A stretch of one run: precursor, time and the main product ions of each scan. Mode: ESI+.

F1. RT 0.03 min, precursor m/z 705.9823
705.983 [396]
645.016 [164]
644.008 [1000]
603.032 [100]
602.028 [200]
84.959 [54]

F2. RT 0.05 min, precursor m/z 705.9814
705.981 [357]
685.978 [64]
645.015 [103]
644.010 [1000]
603.035 [59]
602.018 [206]
582.021 [49]
84.959 [37]

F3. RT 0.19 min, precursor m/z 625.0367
623.031 [186]
622.029 [1000]
558.017 [41]
540.007 [127]
477.989 [45]
475.995 [27]
455.989 [23]
393.970 [24]

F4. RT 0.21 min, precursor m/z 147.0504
134.941 [35]
118.040 [36]
117.042 [31]
105.004 [112]
101.022 [37]
96.988 [97]
88.954 [42]
87.995 [69]
86.994 [241]
84.960 [1000]
84.083 [48]
69.983 [48]
68.983 [271]

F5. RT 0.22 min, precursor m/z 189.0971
145.035 [57]
135.049 [30]
127.024 [37]
123.013 [40]
117.039 [81]
107.002 [36]
106.005 [31]
105.003 [203]
102.971 [57]
99.029 [55]
96.989 [40]
88.991 [64]
88.953 [34]
87.995 [49]
86.994 [320]
84.961 [1000]
69.985 [32]
68.983 [212]

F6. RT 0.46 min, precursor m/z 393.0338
293.019 [119]
276.010 [25]
275.007 [234]
263.022 [25]
256.996 [33]
211.013 [66]
204.031 [39]
193.003 [589]
177.002 [22]
175.994 [43]
174.992 [882]
163.004 [83]
157.985 [48]
156.981 [1000]
144.995 [68]
138.971 [111]
130.050 [22]
110.976 [25]

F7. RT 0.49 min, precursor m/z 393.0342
293.018 [89]
276.011 [25]
275.008 [262]
257.111 [26]
256.995 [44]
211.013 [48]
193.003 [418]
175.997 [42]
174.992 [894]
163.005 [78]
157.984 [58]
156.981 [1000]
155.975 [28]
138.971 [91]
130.051 [42]
128.987 [26]
121.065 [31]
110.975 [42]

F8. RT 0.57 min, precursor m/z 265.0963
211.049 [136]
200.130 [51]
194.042 [80]
193.039 [930]
176.032 [66]
175.027 [1000]
165.045 [147]
163.006 [50]
147.033 [495]
136.080 [68]
132.102 [426]
129.023 [353]
122.073 [76]
121.066 [169]
111.012 [45]
102.971 [61]
86.097 [515]
84.961 [808]

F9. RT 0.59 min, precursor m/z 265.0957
211.048 [59]
193.039 [761]
176.028 [37]
175.028 [1000]
165.044 [197]
156.979 [39]
148.037 [35]
147.033 [409]
145.018 [38]
132.103 [208]
130.026 [38]
129.024 [380]
121.064 [75]
111.013 [63]
102.972 [54]
100.024 [35]
86.097 [430]
84.961 [695]

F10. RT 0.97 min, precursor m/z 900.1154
720.045 [54]
645.013 [106]
644.008 [508]
280.099 [208]
279.097 [1000]

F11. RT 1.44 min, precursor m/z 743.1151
644.009 [127]
624.031 [31]
623.030 [131]
622.027 [1000]
540.003 [28]
323.107 [43]
123.102 [31]
122.097 [188]
122.060 [26]
106.073 [33]
105.069 [150]

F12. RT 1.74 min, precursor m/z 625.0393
623.032 [181]
622.029 [1000]
558.017 [42]
540.006 [132]
477.990 [49]
475.993 [25]
455.989 [26]
413.979 [21]
393.970 [29]

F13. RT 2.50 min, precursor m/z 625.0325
623.032 [187]
622.029 [1000]
558.017 [41]
540.007 [118]
477.989 [47]
475.995 [22]
455.987 [23]
393.970 [25]

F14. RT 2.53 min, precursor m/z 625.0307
623.031 [169]
622.029 [1000]
558.017 [40]
540.006 [116]
477.990 [44]
475.995 [26]
455.986 [26]
393.971 [27]

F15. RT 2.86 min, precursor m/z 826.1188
690.402 [56]
679.319 [20]
623.033 [136]
622.029 [1000]
366.138 [71]
274.091 [35]
205.097 [158]
204.087 [149]
189.077 [31]
188.071 [362]
186.079 [32]
168.065 [37]
163.061 [39]
146.061 [41]
138.056 [103]
126.055 [26]

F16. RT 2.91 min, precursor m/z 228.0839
217.060 [88]
189.066 [111]
180.067 [127]
173.073 [134]
163.087 [146]
162.055 [80]
160.042 [152]
148.076 [283]
146.061 [276]
134.061 [201]
133.053 [106]
133.028 [68]
123.063 [98]
122.061 [1000]
120.083 [69]
114.038 [240]
107.050 [279]
87.026 [164]

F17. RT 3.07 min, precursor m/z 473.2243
345.132 [34]
323.140 [31]
322.139 [82]
294.144 [95]
242.075 [34]
232.143 [36]
225.077 [26]
224.073 [120]
223.071 [1000]
215.139 [27]
213.087 [49]
196.081 [80]
195.076 [500]
166.051 [27]
161.071 [24]
122.060 [30]
116.071 [139]
70.067 [24]

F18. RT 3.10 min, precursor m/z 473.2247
345.129 [80]
327.121 [55]
322.139 [66]
294.144 [74]
242.082 [30]
232.145 [48]
224.074 [128]
223.071 [1000]
213.086 [69]
196.080 [53]
195.077 [636]
187.108 [122]
183.114 [45]
167.082 [34]
155.082 [28]
141.099 [28]
129.104 [37]
116.071 [172]

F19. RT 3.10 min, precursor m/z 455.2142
358.194 [38]
322.139 [39]
295.150 [31]
294.146 [73]
245.149 [47]
232.145 [46]
224.073 [151]
223.072 [1000]
213.089 [38]
196.079 [78]
195.077 [673]
189.069 [52]
187.109 [34]
166.055 [43]
122.061 [38]
116.071 [109]
84.081 [32]
70.066 [44]

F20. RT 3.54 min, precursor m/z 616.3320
558.015 [703]
540.005 [1000]
477.987 [624]
475.995 [378]
455.987 [244]
415.969 [305]
413.977 [207]
393.972 [404]
331.957 [272]
242.151 [172]
225.124 [257]
215.139 [411]
214.157 [220]
197.130 [299]
173.094 [363]
125.993 [232]
86.097 [233]
70.068 [176]

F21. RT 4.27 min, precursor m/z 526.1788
521.173 [65]
505.165 [53]
504.169 [358]
503.162 [1000]
487.148 [70]
486.154 [199]
485.151 [785]
467.141 [43]
442.996 [48]
425.129 [53]
424.979 [55]
423.209 [83]
405.194 [165]
388.134 [42]
387.186 [183]
351.162 [44]
196.938 [50]
148.004 [87]

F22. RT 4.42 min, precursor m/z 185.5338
183.031 [162]
181.065 [113]
174.026 [1000]
165.022 [362]
156.014 [197]
153.072 [100]
152.063 [146]
147.011 [318]
137.026 [54]
118.043 [63]
116.973 [67]
84.961 [174]

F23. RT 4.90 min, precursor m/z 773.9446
516.300 [35]
499.292 [37]
498.288 [124]
482.280 [28]
481.281 [86]
480.278 [262]
464.270 [91]
463.271 [300]
462.268 [1000]
338.257 [65]
337.253 [248]
319.242 [66]
227.143 [31]
208.064 [30]
126.022 [36]

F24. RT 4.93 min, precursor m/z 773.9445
516.298 [32]
499.293 [41]
498.288 [123]
482.280 [23]
481.282 [74]
480.278 [241]
464.270 [103]
463.271 [291]
462.268 [1000]
338.257 [57]
337.254 [247]
319.243 [68]
227.144 [39]
208.064 [31]
126.022 [42]

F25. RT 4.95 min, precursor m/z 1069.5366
1053.555 [262]
1052.526 [226]
1051.522 [442]
1034.511 [317]
1033.511 [381]
1015.504 [299]
962.485 [265]
961.474 [467]
698.287 [235]
560.268 [352]
555.248 [252]
554.249 [632]
539.281 [233]
538.280 [784]
518.226 [378]
500.215 [1000]
463.270 [224]
462.269 [299]

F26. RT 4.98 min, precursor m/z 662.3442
481.281 [61]
480.279 [196]
464.268 [77]
463.271 [287]
462.268 [1000]
355.264 [32]
338.257 [53]
337.253 [189]
319.243 [41]
241.196 [34]
227.180 [32]
213.164 [21]
208.064 [59]
126.022 [101]

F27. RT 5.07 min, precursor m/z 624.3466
622.029 [1000]
558.016 [28]
540.007 [115]
477.990 [39]
475.994 [23]
455.988 [21]
393.970 [23]

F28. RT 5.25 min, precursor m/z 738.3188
738.319 [1000]
736.295 [20]
722.352 [21]
618.261 [15]
578.276 [19]
577.268 [63]
576.266 [200]
561.301 [15]
560.298 [75]
558.264 [30]
543.300 [20]
542.292 [50]
488.233 [13]
479.728 [17]
479.236 [30]
423.079 [25]
169.050 [22]
127.040 [17]

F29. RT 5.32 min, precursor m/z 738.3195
738.320 [1000]
618.274 [21]
580.264 [21]
578.268 [25]
577.271 [112]
576.263 [233]
561.322 [22]
560.302 [59]
559.262 [29]
558.254 [49]
544.277 [15]
543.294 [14]
542.289 [41]
538.251 [28]
235.131 [14]

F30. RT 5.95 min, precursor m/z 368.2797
368.280 [570]
351.184 [53]
311.222 [73]
310.216 [49]
309.210 [66]
165.165 [59]
144.103 [164]
123.119 [45]
119.088 [92]
109.100 [132]
97.102 [93]
95.087 [70]
93.071 [79]
86.034 [49]
85.030 [1000]
81.072 [74]

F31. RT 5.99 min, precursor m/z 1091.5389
1091.532 [1000]
508.133 [51]
507.137 [180]

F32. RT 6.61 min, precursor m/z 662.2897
662.295 [123]
529.242 [44]
457.193 [107]
455.186 [173]
427.188 [55]
383.163 [38]
341.153 [142]
331.131 [45]
329.150 [58]
315.138 [95]
314.159 [166]
313.155 [1000]
300.149 [42]
271.110 [51]
255.117 [88]
205.098 [111]
190.088 [60]
174.059 [86]

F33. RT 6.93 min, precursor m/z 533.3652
533.368 [1000]
513.350 [33]
306.244 [36]
202.111 [31]

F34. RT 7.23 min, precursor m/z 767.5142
767.513 [1000]

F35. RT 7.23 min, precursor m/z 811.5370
811.538 [1000]

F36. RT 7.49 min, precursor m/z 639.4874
639.487 [256]
375.241 [499]
373.218 [41]
358.232 [193]
357.230 [1000]
346.277 [35]
345.242 [68]
340.221 [144]
339.221 [797]
322.213 [75]
321.209 [189]

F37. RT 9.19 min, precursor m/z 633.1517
633.149 [1000]
374.093 [16]
373.102 [24]
357.067 [82]
356.068 [58]
355.072 [61]
299.060 [20]
287.009 [42]
281.052 [25]
268.992 [17]
226.047 [17]
225.060 [37]
223.064 [49]
184.887 [16]
80.949 [19]

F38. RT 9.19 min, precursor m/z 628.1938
429.085 [99]
371.100 [270]
359.029 [226]
357.068 [194]
356.070 [453]
355.070 [1000]
301.060 [99]
300.063 [157]
299.062 [326]
286.013 [93]
285.010 [395]
281.052 [260]
267.000 [107]
225.043 [146]
224.066 [212]
223.063 [457]
149.045 [107]
73.047 [100]

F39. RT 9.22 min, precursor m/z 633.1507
633.151 [1000]
431.087 [23]
373.101 [41]
361.028 [33]
358.065 [18]
357.068 [155]
356.072 [57]
355.068 [67]
301.059 [39]
300.061 [19]
299.063 [39]
287.007 [26]
286.011 [20]
285.008 [21]
268.996 [20]
225.062 [25]
225.042 [17]
223.062 [40]

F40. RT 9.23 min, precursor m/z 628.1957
625.029 [106]
372.101 [127]
371.101 [178]
359.029 [251]
357.070 [334]
356.072 [344]
355.070 [1000]
300.058 [105]
299.063 [316]
297.084 [82]
286.011 [109]
285.011 [494]
281.051 [183]
267.003 [152]
225.044 [419]
224.065 [167]
223.064 [564]
149.045 [107]

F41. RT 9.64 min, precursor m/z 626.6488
625.034 [90]
624.033 [922]
623.032 [1000]
622.034 [97]
559.020 [50]
558.012 [38]
542.008 [70]
541.015 [179]
478.992 [41]
477.995 [53]
476.992 [43]
456.995 [63]
413.984 [40]
393.967 [67]
351.955 [49]
331.958 [45]
287.946 [40]
190.900 [67]

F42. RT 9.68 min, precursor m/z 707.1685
707.169 [1000]
447.115 [17]
432.082 [20]
371.103 [17]
361.025 [25]
360.029 [19]
358.068 [26]
357.068 [68]
356.071 [25]
355.067 [52]
301.063 [25]
299.066 [30]
287.007 [22]
286.010 [18]
285.010 [19]
267.002 [16]
225.045 [24]
223.064 [43]

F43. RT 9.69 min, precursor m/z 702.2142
431.088 [106]
429.089 [161]
371.101 [205]
360.029 [141]
359.028 [260]
357.067 [198]
356.071 [363]
355.070 [1000]
341.020 [197]
300.063 [114]
299.062 [504]
285.009 [219]
281.051 [144]
267.001 [123]
225.043 [118]
224.065 [105]
223.062 [325]
149.045 [111]

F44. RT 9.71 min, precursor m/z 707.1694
707.171 [1000]
361.030 [30]
359.024 [28]
358.068 [20]
357.069 [111]
356.071 [82]
355.075 [54]
343.021 [26]
341.025 [21]
301.056 [34]
300.066 [40]
299.060 [33]
286.007 [24]
285.009 [26]
283.047 [27]
282.046 [31]
225.058 [58]
223.065 [46]

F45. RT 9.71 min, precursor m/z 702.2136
429.087 [134]
373.095 [115]
371.100 [266]
359.029 [377]
357.069 [168]
356.071 [286]
355.068 [1000]
342.020 [145]
341.019 [450]
300.063 [151]
299.061 [432]
285.011 [219]
281.051 [210]
267.001 [166]
225.047 [248]
224.063 [160]
223.064 [503]
149.044 [119]

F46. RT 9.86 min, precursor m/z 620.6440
559.018 [39]
558.018 [330]
541.008 [119]
540.006 [1000]
477.989 [386]
475.994 [210]
457.984 [75]
455.989 [209]
415.973 [124]
413.977 [116]
395.965 [37]
393.971 [234]
373.967 [37]
351.961 [80]
331.955 [109]
289.944 [65]
274.936 [39]
269.938 [38]

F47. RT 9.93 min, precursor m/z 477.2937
462.261 [26]
461.256 [26]
366.169 [45]
365.167 [238]
363.176 [34]
327.111 [47]
310.110 [131]
309.106 [553]
307.110 [36]
271.055 [29]
255.047 [28]
254.045 [147]
253.042 [1000]
177.017 [30]
153.071 [24]
153.003 [32]
147.116 [102]
91.055 [56]

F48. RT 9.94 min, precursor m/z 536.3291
499.273 [258]
426.800 [42]
422.230 [44]
421.232 [108]
383.178 [72]
366.169 [184]
365.167 [1000]
327.120 [58]
310.107 [91]
309.105 [682]
300.307 [64]
299.307 [183]
283.281 [163]
282.280 [750]
281.296 [117]
254.049 [81]
253.043 [435]
147.118 [80]

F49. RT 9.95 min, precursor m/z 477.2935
461.267 [67]
366.175 [60]
365.166 [261]
363.176 [52]
327.116 [76]
310.107 [122]
309.105 [572]
307.108 [73]
271.062 [33]
254.046 [135]
253.043 [1000]
252.989 [35]
251.049 [58]
153.007 [66]
147.118 [95]
137.008 [43]
121.013 [81]
80.950 [35]

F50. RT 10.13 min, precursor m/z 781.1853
781.186 [1000]
373.098 [38]
371.099 [49]
361.028 [53]
359.031 [48]
358.067 [56]
357.066 [164]
356.070 [121]
355.070 [174]
301.057 [43]
300.065 [51]
299.063 [62]
286.010 [44]
281.052 [39]
225.056 [38]
224.066 [38]
223.063 [88]
149.044 [39]

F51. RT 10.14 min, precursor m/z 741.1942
415.037 [315]
360.030 [162]
359.028 [630]
355.068 [214]
344.976 [202]
341.018 [304]
301.059 [159]
300.062 [263]
299.062 [1000]
285.009 [117]
282.053 [173]
281.052 [571]
239.094 [331]
225.043 [220]
221.085 [205]
167.056 [174]
149.045 [357]
147.066 [147]

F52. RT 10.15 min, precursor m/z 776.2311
430.091 [99]
429.087 [185]
373.095 [105]
372.105 [101]
371.102 [255]
360.031 [118]
359.027 [346]
357.066 [249]
356.070 [430]
355.071 [1000]
341.017 [226]
299.062 [430]
297.082 [118]
285.011 [238]
281.051 [161]
267.000 [119]
225.044 [152]
223.064 [404]

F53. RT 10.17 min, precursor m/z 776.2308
430.090 [250]
429.090 [398]
372.102 [185]
371.103 [332]
359.028 [460]
357.068 [192]
356.072 [467]
355.071 [1000]
341.018 [326]
301.059 [163]
300.063 [196]
299.062 [667]
297.079 [161]
285.012 [295]
281.052 [302]
267.003 [149]
225.045 [174]
223.063 [479]

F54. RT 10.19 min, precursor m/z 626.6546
625.037 [100]
624.032 [655]
623.033 [1000]
622.027 [45]
560.024 [23]
559.011 [31]
558.026 [22]
542.012 [52]
541.004 [139]
540.011 [32]
477.990 [52]
477.002 [47]
456.992 [46]
414.980 [27]
413.982 [27]
394.975 [38]
393.967 [51]
190.903 [24]

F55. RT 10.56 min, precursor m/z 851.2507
445.119 [117]
430.089 [138]
429.090 [261]
373.096 [74]
372.102 [132]
371.099 [383]
360.031 [74]
359.029 [316]
357.070 [193]
356.072 [336]
355.070 [1000]
341.019 [144]
299.061 [283]
297.082 [97]
285.009 [129]
281.050 [170]
225.049 [80]
223.064 [187]

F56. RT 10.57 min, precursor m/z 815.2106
415.037 [159]
360.029 [85]
359.029 [233]
357.068 [183]
356.072 [355]
355.071 [1000]
341.019 [149]
300.061 [176]
299.063 [557]
285.010 [209]
281.051 [240]
266.999 [136]
239.096 [372]
225.043 [183]
221.084 [255]
167.056 [155]
149.045 [185]
147.066 [152]

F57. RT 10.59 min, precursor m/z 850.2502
445.118 [94]
431.085 [77]
430.089 [87]
429.088 [273]
373.099 [104]
372.102 [130]
371.100 [328]
360.029 [92]
359.029 [267]
357.068 [161]
356.071 [364]
355.070 [1000]
341.019 [112]
299.062 [232]
297.081 [82]
285.008 [129]
281.052 [164]
223.064 [247]

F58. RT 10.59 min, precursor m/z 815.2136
415.036 [201]
359.033 [191]
357.069 [168]
356.069 [378]
355.070 [1000]
341.020 [121]
301.059 [133]
300.064 [173]
299.061 [429]
285.012 [236]
281.051 [214]
267.000 [154]
239.095 [472]
225.042 [136]
221.085 [371]
167.056 [123]
149.045 [274]
147.066 [129]

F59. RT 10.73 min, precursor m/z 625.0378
623.032 [184]
622.029 [1000]
558.017 [34]
540.006 [114]
477.990 [42]
475.994 [22]
393.971 [22]

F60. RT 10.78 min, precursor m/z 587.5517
587.548 [1000]
586.049 [254]
559.016 [72]
558.017 [443]
475.992 [74]
393.966 [48]
115.964 [86]

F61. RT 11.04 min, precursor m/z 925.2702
923.015 [104]
922.009 [375]
445.121 [132]
429.088 [282]
373.097 [136]
372.103 [163]
371.101 [392]
360.027 [103]
359.030 [289]
357.067 [217]
356.070 [358]
355.070 [1000]
341.018 [180]
300.065 [98]
299.062 [330]
285.009 [111]
281.052 [164]
223.064 [225]

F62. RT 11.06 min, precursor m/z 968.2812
431.091 [111]
430.088 [154]
429.091 [360]
415.038 [103]
371.097 [191]
360.027 [120]
359.029 [270]
357.071 [221]
356.072 [152]
355.070 [1000]
341.019 [121]
299.060 [112]
285.012 [143]
281.053 [195]
239.096 [104]
223.064 [119]
221.087 [110]
167.055 [91]

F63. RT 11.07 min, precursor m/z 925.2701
923.014 [133]
922.010 [498]
445.120 [113]
430.090 [132]
429.088 [273]
372.101 [158]
371.102 [448]
359.029 [308]
357.068 [205]
356.071 [426]
355.070 [1000]
341.019 [122]
300.063 [99]
299.063 [298]
285.010 [162]
281.054 [106]
225.044 [94]
223.064 [233]

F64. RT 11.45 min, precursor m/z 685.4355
685.435 [1000]
685.212 [6]

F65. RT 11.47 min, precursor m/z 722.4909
687.442 [39]
686.439 [330]
685.437 [1000]
665.457 [48]
664.455 [220]
663.452 [349]
609.403 [51]
608.393 [271]
607.392 [490]
553.336 [36]
552.331 [179]
551.331 [529]
497.275 [44]
496.274 [206]
495.267 [460]
440.208 [27]
439.204 [182]
115.964 [32]

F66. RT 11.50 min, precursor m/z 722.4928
687.439 [33]
686.443 [306]
685.434 [1000]
664.454 [163]
663.455 [428]
609.401 [70]
608.396 [250]
607.390 [548]
553.333 [79]
552.333 [198]
551.329 [530]
496.273 [156]
495.268 [512]
440.210 [31]
439.199 [29]

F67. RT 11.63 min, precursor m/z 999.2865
445.119 [132]
430.088 [142]
429.089 [472]
373.095 [130]
372.100 [167]
371.101 [554]
360.034 [80]
359.027 [310]
357.068 [286]
356.068 [395]
355.072 [1000]
341.018 [149]
300.063 [94]
299.063 [303]
285.012 [163]
281.054 [144]
239.094 [125]
223.063 [134]

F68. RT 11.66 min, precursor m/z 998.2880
446.122 [108]
445.119 [158]
431.087 [116]
430.088 [138]
429.089 [376]
372.100 [154]
371.102 [555]
360.030 [120]
359.030 [197]
357.066 [119]
356.071 [309]
355.071 [1000]
341.020 [122]
299.064 [159]
297.081 [124]
285.016 [110]
281.050 [165]
223.063 [97]

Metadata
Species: Acinonyx jubatus
Mass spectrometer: maXis
Method: C18 positive ESI maXis
Health: healthy
Treatment: original diet (Special Beef)
Material: feces
Study: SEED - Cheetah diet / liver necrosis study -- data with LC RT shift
